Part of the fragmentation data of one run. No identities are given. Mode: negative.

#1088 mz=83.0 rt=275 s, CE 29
mass/charge|RA
82.8|999

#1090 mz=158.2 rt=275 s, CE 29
mass/charge|RA
158.0|999
114.9|17

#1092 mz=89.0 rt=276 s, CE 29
mass/charge|RA
88.7|999
87.7|93

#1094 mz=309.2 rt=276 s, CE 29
mass/charge|RA
291.1|999
171.0|84
292.1|27

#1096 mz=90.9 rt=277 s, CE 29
mass/charge|RA
90.8|999
59.0|4
71.9|2
70.9|1

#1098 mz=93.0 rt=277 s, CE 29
mass/charge|RA
92.7|999
59.9|1

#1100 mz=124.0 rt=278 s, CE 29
mass/charge|RA
61.8|999
79.7|953
123.8|591
90.8|106
104.9|75
59.7|51

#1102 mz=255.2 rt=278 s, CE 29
mass/charge|RA
255.3|999
237.0|280
211.2|228
210.2|131
212.1|104
249.4|94
239.0|93
192.0|90
193.9|86
247.7|68
215.0|67
183.2|67
196.9|61
236.1|61
238.1|59
209.2|57
225.0|55
226.2|50
142.0|49
180.0|45
214.0|45
166.1|37

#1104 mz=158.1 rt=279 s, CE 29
mass/charge|RA
158.1|999
114.9|8
112.9|8

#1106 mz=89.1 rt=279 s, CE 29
mass/charge|RA
88.7|999
61.0|1
75.9|1

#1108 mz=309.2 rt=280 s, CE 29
mass/charge|RA
291.2|999
211.0|133
171.1|24

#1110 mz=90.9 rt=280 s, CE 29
mass/charge|RA
90.9|999
89.8|106

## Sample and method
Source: Nicotiana tabacum
This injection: strain: White Burley; material: leaf; method: LC-MS negative ion mode, Thermo LTQ
Dataset: M-CMV infected Nicotiana tabacum
